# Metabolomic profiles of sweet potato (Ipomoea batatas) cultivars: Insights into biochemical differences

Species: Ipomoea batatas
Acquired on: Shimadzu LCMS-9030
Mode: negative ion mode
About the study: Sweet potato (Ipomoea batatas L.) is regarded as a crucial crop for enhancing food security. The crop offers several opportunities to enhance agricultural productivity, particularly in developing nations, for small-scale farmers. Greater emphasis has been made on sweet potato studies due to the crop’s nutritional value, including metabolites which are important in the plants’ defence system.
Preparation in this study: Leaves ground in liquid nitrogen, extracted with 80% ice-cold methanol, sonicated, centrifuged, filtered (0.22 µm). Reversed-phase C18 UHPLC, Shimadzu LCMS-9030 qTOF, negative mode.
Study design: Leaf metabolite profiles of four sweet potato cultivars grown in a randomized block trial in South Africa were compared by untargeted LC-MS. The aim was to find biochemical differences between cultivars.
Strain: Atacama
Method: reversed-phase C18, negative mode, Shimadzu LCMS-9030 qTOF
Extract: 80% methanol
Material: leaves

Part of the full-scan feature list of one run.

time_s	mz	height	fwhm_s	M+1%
213	353.4851	1.1e3	2	-
213	354.7470	1.1e3	2	27
213	427.0718	1.8e3	7	-
213	354.6890	1.0e3	3	-
214	646.1792	3.9e3	6	-
214	354.2086	1.1e3	5	60
214	557.1525	1.1e3	6	-
214	733.1430	1.8e3	4	56
214	383.1187	1.1e3	3	-
214	447.0637	3.2e3	8	-
214	713.1660	3.1e3	4	44
214	385.1515	1.7e3	5	42
214	756.1770	1.6e3	4	-
214	404.1504	1.5e3	6	-
214	349.0964	1.3e3	7	-
214	505.1569	1.1e3	4	-
214	613.1359	1.1e3	3	-
214	734.1954	1.0e3	4	-
214	907.1942	1.7e3	7	-
214	319.0861	1.4e3	4	-
214	395.0373	1.1e3	4	-
214	461.1655	1.1e3	6	-
214	773.2048	1.1e3	3	-
214	761.2070	1.1e3	3	-
214	763.2447	1.7e3	7	-
214	738.1671	1.6e3	4	-
214	715.1323	1.5e3	4	-
214	851.2131	1.3e3	2	-
215	509.1311	3.1e3	4	-
215	548.1139	2.4e3	7	-
215	575.1414	1.9e3	6	52
215	359.0770	1.5e3	5	-
215	357.0605	1.1e3	5	-
215	743.1832	1.1e3	6	-
215	514.1346	1.0e3	4	-
215	677.1437	3.3e3	5	43
215	647.1820	1.7e3	6	-
215	627.1054	1.5e3	5	-
215	267.0666	1.3e3	5	-
215	393.1767	1.2e3	12	-
215	336.1093	2.4e3	4	-
215	825.2091	1.8e3	4	-
215	314.0754	1.5e3	5	-
215	601.1421	1.2e3	6	-
215	468.1602	1.0e3	2	-
215	577.1213	1.3e3	13	-
215	901.1955	1.3e3	1	-
215	455.1009	1.3e3	7	-
215	852.2106	1.1e3	5	-
215	243.1714	1.1e3	4	-
216	891.2006	2.3e3	6	46
216	665.1443	1.9e3	4	-
216	631.0791	1.7e3	3	-
216	269.0819	1.7e3	6	-
216	475.1460	1.5e3	4	-
216	549.1204	1.4e3	9	-
216	297.0982	1.4e3	3	-
216	403.0676	1.2e3	6	-
216	455.0343	1.2e3	4	-
216	377.1247	1.1e3	4	-
216	373.1287	1.0e3	3	-
216	887.2220	2.7e3	9	-
216	393.0389	2.3e3	5	23
216	295.0499	2.2e3	6	-
216	650.1529	2.1e3	4	-
216	681.1120	1.4e3	3	-
216	274.0724	1.3e3	7	-
216	823.2112	1.2e3	3	-
216	651.1034	1.1e3	3	-
216	469.0469	3.2e3	9	-
216	829.1883	1.6e3	5	-
216	901.1747	1.2e3	7	-
216	517.1549	1.1e3	2	-
216	746.2393	1.0e3	6	-
216	549.1623	9.8e2	5	-
216	297.0077	1.4e3	6	-
216	653.1637	1.3e3	3	-
216	998.2708	1.2e3	4	-
216	439.0441	1.1e3	5	-
216	826.2181	9.8e2	3	-
216	805.1310	3.4e3	4	49
216	191.0192	2.5e3	10	-
216	889.1857	2.3e3	7	-
216	447.1514	2.0e3	4	-
216	489.0927	2.0e3	8	54
216	391.1409	1.9e3	4	-
216	851.2079	1.9e3	5	-
216	699.1616	1.6e3	4	50
216	651.1564	1.4e3	5	-
216	765.1882	1.2e3	6	-
217	297.0650	4.0e3	5	-
217	423.1343	2.8e3	6	-
217	855.1652	1.7e3	4	52
217	599.1039	1.5e3	6	58
217	909.2158	1.2e3	2	-
217	826.2111	1.2e3	3	77
217	434.1049	3.3e3	11	57
217	567.0922	2.9e3	4	-
217	437.1455	2.6e3	4	42
217	997.2682	1.9e3	4	-
217	401.0884	1.5e3	3	-
217	569.0912	1.5e3	4	-
217	816.1725	1.4e3	15	-
217	631.0402	1.3e3	8	47
217	275.0056	1.0e3	4	-
217	503.1219	1.0e3	2	-
217	295.0827	3.4e3	4	-
217	597.1278	2.9e3	5	42
217	824.2063	2.5e3	4	-
217	643.1092	1.9e3	3	-
217	433.2084	1.6e3	5	-
217	890.1890	1.5e3	5	-
217	999.2779	1.3e3	4	-
217	888.2247	1.1e3	7	-
217	475.0902	1.1e3	7	-
217	457.0768	1.0e3	3	-
217	389.0884	3.6e3	4	31
217	345.0983	1.9e3	4	-
217	830.1901	1.3e3	4	65
217	532.7366	1.0e3	3	-
218	773.1904	2.9e3	4	-
218	381.0825	1.7e3	4	-
218	703.1540	1.7e3	6	-
218	921.2146	1.2e3	5	-
218	435.0949	3.6e3	4	19
218	815.1705	2.7e3	16	-
218	137.0240	2.2e3	4	-
218	739.1690	1.4e3	4	-
218	546.1319	1.3e3	6	-
218	578.1601	9.9e2	5	-
218	471.1037	2.2e3	2	-
218	919.2596	2.1e3	3	-
218	757.1776	1.1e3	7	-
218	490.0942	9.8e2	5	-
218	557.0622	1.4e3	4	46
218	639.1558	1.4e3	8	-
218	788.1838	1.3e3	5	-
218	527.1051	1.2e3	5	-
218	907.2057	1.1e3	4	-
218	438.1389	1.0e3	2	-
218	195.0299	1.0e3	3	-
218	609.1448	1.6e3	8	63
218	507.1314	1.4e3	3	-
218	532.6834	1.1e3	8	-
218	775.1780	1.1e3	5	-
219	925.2266	3.9e3	4	50
219	551.1778	3.4e3	7	32
219	777.2618	1.9e3	4	39
219	840.2099	1.8e3	4	-
219	486.0847	1.3e3	4	-
219	401.1101	1.3e3	3	-
219	167.0346	1.1e3	4	-
219	704.1536	1.0e3	3	-
219	535.1331	2.4e3	9	-
219	745.2361	2.2e3	6	-
219	787.1805	1.9e3	9	-
219	399.1306	1.7e3	5	-
219	384.1011	1.4e3	5	-
219	532.6048	1.3e3	5	-
219	774.1934	1.1e3	6	-
219	469.1433	2.5e3	8	-
219	727.1174	2.4e3	6	-
219	425.1125	1.7e3	7	-
219	941.2708	1.7e3	6	62
219	733.1655	1.5e3	4	-
219	569.1231	1.3e3	6	45
219	775.3410	4.1e3	2	35
219	485.1390	3.3e3	5	30
219	797.3225	2.9e3	3	44
219	351.1292	1.5e3	4	-
219	741.2613	1.5e3	4	-
219	734.1697	1.3e3	2	-
219	523.1144	1.2e3	3	-
219	665.1504	1.2e3	1	-
219	445.1264	1.1e3	5	-
219	619.1346	1.1e3	2	-
220	967.2410	2.5e3	6	62
220	487.0919	2.1e3	4	-
220	556.1323	1.1e3	8	-
220	643.1122	1.7e3	3	-
220	507.1178	1.3e3	4	-
220	761.1932	1.2e3	3	-
220	728.1217	1.1e3	5	-
220	785.1596	1.5e3	8	-
220	439.0851	1.4e3	3	-
220	265.0102	1.3e3	7	-
220	739.1568	1.1e3	3	-
220	640.1649	1.1e3	4	-
220	735.1754	9.9e2	3	-
220	759.2585	3.7e3	3	49
220	473.1306	3.4e3	4	29
220	433.0974	2.2e3	8	-
220	523.1201	2.1e3	7	-
220	767.2420	1.7e3	3	-
220	630.0931	1.2e3	11	-
220	915.2210	1.1e3	5	-
220	499.1528	1.0e3	4	-
221	755.2793	2.2e3	3	51
221	303.0910	1.8e3	5	-
221	379.0676	1.7e3	4	-
